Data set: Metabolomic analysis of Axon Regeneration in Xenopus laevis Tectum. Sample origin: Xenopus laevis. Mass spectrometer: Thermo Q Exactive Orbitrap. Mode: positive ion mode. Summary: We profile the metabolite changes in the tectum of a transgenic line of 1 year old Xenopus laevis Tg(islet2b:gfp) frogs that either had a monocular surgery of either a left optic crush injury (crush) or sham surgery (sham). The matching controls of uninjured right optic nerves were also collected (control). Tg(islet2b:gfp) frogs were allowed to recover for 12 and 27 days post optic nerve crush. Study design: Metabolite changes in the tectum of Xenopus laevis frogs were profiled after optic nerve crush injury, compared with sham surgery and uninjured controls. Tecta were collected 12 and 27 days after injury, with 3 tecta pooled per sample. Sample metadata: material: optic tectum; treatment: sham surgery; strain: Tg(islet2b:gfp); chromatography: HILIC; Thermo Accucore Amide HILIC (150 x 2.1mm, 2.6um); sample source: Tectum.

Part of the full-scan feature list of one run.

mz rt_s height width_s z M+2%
196.2054 713 7.3e4 19 1 -
208.0387 713 6.6e4 4 1 -
97.0763 713 6.5e4 4 1 -
100.1123 713 6.3e4 5 1 -
167.1538 716 3.6e5 17 1 -
104.1071 717 7.8e5 5 1 -
74.0969 717 4.5e5 6 - -
86.0968 717 1.3e5 4 - -
74.0969 724 2.0e5 5 - -
74.0969 729 8.4e5 4 - -
102.0915 730 5.8e5 6 1 -
83.0608 730 4.0e5 4 1 -
86.0968 730 3.1e5 4 - -
113.1074 730 2.1e5 4 1 -
79.9902 730 1.3e5 3 - -
273.1663 730 9.4e4 4 1 -
95.0607 730 8.1e4 4 - -
111.0917 730 6.5e4 4 - -
74.0969 732 4.2e5 7 - -
83.0608 735 5.1e5 4 1 -
105.1105 735 2.7e5 4 1 -
79.9901 735 2.7e5 4 1 -
102.1279 735 1.1e5 4 - -
111.0917 735 1.1e5 4 1 -
95.0606 735 7.5e4 4 - -
100.1123 735 6.8e4 8 - -
106.0458 735 6.7e4 4 - -
167.1538 736 3.6e5 4 1 3
273.1664 736 2.9e5 4 1 -
332.3301 736 2.3e5 4 1 3
304.2990 736 2.2e5 4 1 2
298.3095 736 2.1e5 4 1 -
256.2991 736 1.9e5 4 1 -
282.3147 736 1.7e5 4 1 -
313.1975 736 1.4e5 4 1 -
144.9818 736 1.2e5 8 1 45
203.1749 736 1.2e5 3 1 -
279.0925 736 9.9e4 4 1 -
217.1041 736 9.5e4 4 1 -
300.3252 736 9.2e4 4 1 -
118.1226 736 8.7e4 7 1 -
255.1559 736 7.7e4 3 1 -
146.1172 736 7.3e4 4 - -
196.2055 736 7.1e4 8 1 -
208.0388 736 6.8e4 3 1 -
352.1813 736 6.8e4 7 1 -
86.0968 739 5.2e5 4 - -
105.1105 739 2.1e5 3 - -
88.1124 739 9.3e4 4 - -
203.1749 739 8.7e4 3 - -
75.1003 739 6.6e4 4 - -
74.0969 741 3.5e5 4 - -
83.0608 743 3.1e5 4 1 -
88.1125 743 1.2e5 4 - -
79.9902 743 1.2e5 3 - -
95.0607 743 1.1e5 4 - -
83.0608 748 1.9e5 4 - -
79.9902 748 9.0e4 4 - -
74.0969 752 7.3e5 5 - -
74.0970 756 9.7e5 6 - -
105.0425 756 6.0e5 5 1 -
86.0968 756 4.3e5 4 1 -
83.0608 756 1.7e5 4 1 -
88.1125 756 8.7e4 4 1 -
79.9902 756 8.6e4 4 1 8
74.0969 757 8.3e5 3 - -
102.0915 757 3.9e5 4 1 1
285.3336 757 2.3e5 4 - -
74.0969 763 6.6e5 5 1 -
105.0424 764 9.4e5 5 1 -
102.0915 764 5.5e5 5 1 -
83.0608 764 2.9e5 7 1 -
332.3300 764 2.8e5 8 1 3
298.3095 764 2.5e5 8 - -
273.1663 764 2.3e5 7 1 -
113.1074 764 2.3e5 7 1 -
304.2989 764 2.3e5 8 1 -
203.1749 764 1.3e5 8 - -
279.0924 764 1.2e5 8 - -
313.1975 764 1.1e5 7 1 -
118.1226 764 1.1e5 8 1 -
300.3251 764 1.1e5 8 1 -
352.1813 764 1.0e5 8 1 2
79.9902 764 9.7e4 5 - -
217.1041 764 9.0e4 7 1 -
215.1248 764 8.2e4 7 1 -
255.1559 764 7.4e4 7 1 -
342.3356 764 7.3e4 8 1 -
111.0917 764 6.6e4 7 - -
360.3612 764 6.6e4 8 1 -
102.0915 768 5.2e5 4 - -
282.3146 768 2.1e5 8 - -
256.2990 768 1.9e5 8 - -
79.9902 768 1.1e5 3 - -
146.1172 768 9.7e4 8 1 -
83.0608 772 4.2e5 3 1 -
105.1105 772 3.9e5 4 1 -
88.1124 772 2.9e5 4 1 -
113.1073 772 2.1e5 4 1 -
79.9902 772 1.8e5 4 1 9
273.1664 772 1.6e5 12 1 -
102.1279 772 1.5e5 8 1 -
95.0607 772 1.0e5 4 - -
100.1123 772 7.3e4 7 1 -
87.1002 772 6.8e4 4 - -
111.0917 772 6.7e4 4 1 -
102.0915 774 9.3e5 8 1 1
74.0969 774 8.5e5 4 1 -
83.0608 776 2.2e5 5 - -
104.1071 780 8.2e5 5 - -
332.3301 780 2.7e5 12 1 -
304.2990 780 2.4e5 7 - -
279.0925 780 1.3e5 7 1 -
352.1814 780 1.1e5 12 1 -
146.1172 780 9.5e4 7 - -
217.1041 780 6.4e4 12 - -
324.1502 780 6.3e4 12 - -
86.0968 781 1.6e5 5 - -
298.3095 785 2.0e5 5 1 -
332.3300 785 1.9e5 5 1 3
304.2988 785 1.6e5 5 - -
83.0608 785 1.6e5 4 1 -
282.3146 785 1.5e5 5 1 9
256.2990 785 1.3e5 5 - -
352.1813 785 1.2e5 5 1 -
113.1073 785 1.0e5 4 1 -
273.1663 785 1.0e5 5 1 -
79.9901 785 8.6e4 4 - -
300.3251 785 8.1e4 5 - -
118.1226 785 7.2e4 5 1 -
203.1749 785 7.1e4 5 1 -
324.1501 785 6.2e4 5 1 -
279.0924 786 1.3e5 4 1 -
146.1172 786 7.9e4 5 - -
74.0969 787 4.8e5 6 - -
86.0968 790 7.3e5 7 - -
167.1538 790 5.0e5 4 1 3
102.0915 790 4.1e5 5 - -
332.3301 790 3.1e5 4 1 3
298.3095 790 3.1e5 4 1 2
304.2989 790 2.7e5 4 1 3
282.3146 790 2.3e5 4 1 7
256.2990 790 1.9e5 4 1 2
273.1663 790 1.5e5 4 1 -
300.3251 790 1.3e5 4 1 -
146.1172 790 1.2e5 3 1 -
118.1226 790 1.1e5 4 1 -
203.1749 790 8.6e4 4 1 -
342.3356 790 7.7e4 4 1 -
313.1975 790 6.8e4 5 1 -
360.3612 790 6.6e4 4 1 -
153.1382 790 6.6e4 4 1 -
353.1442 790 6.4e4 4 - -
263.0881 790 6.2e4 4 1 6
74.0969 791 9.9e5 12 - -
79.9902 791 9.9e4 9 - -
74.0969 793 2.5e5 4 - -
74.0970 794 7.7e5 5 1 -
105.0424 795 6.2e5 5 1 -
105.1105 795 2.2e5 4 1 -
88.1124 795 2.0e5 4 1 -
83.0608 795 1.7e5 8 1 -
113.1074 795 1.0e5 4 1 -
102.1279 795 9.7e4 8 1 -
118.1226 795 7.8e4 5 - -
279.0925 796 1.5e5 4 1 -
352.1814 796 1.5e5 4 1 3
324.1502 796 6.7e4 5 1 -
105.0424 801 3.8e5 6 - -
102.0915 801 2.7e5 3 - -
79.9901 801 7.4e4 4 - -
104.1070 803 7.4e5 3 1 -
102.0915 805 3.5e5 3 1 1
88.1125 806 2.2e5 3 1 -
105.1105 806 1.9e5 3 1 -
83.0608 806 1.6e5 3 1 -
102.1279 806 7.9e4 7 - -
79.9902 806 7.2e4 4 - -
279.0924 809 2.5e5 4 1 -
352.1813 809 2.4e5 4 1 -
273.1663 809 1.5e5 4 - -
113.1073 809 1.4e5 7 - -
324.1501 809 1.1e5 4 1 -
118.1226 809 1.1e5 7 - -
263.0880 809 6.2e4 4 1 -
104.1071 811 9.9e5 5 - -
86.0968 816 2.8e5 4 - -
167.1538 818 4.0e5 9 1 -
118.1226 818 1.1e5 4 1 -
332.3301 820 4.0e5 5 1 3
298.3095 820 4.0e5 5 1 2
304.2989 820 3.5e5 4 1 -
282.3147 820 2.9e5 5 1 7
352.1813 820 2.6e5 4 1 3
279.0925 820 2.4e5 4 1 -
256.2991 820 2.3e5 5 1 -
273.1664 820 2.1e5 4 1 -
113.1074 820 1.9e5 5 1 -
146.1172 820 1.9e5 5 1 -
300.3252 820 1.6e5 5 1 -
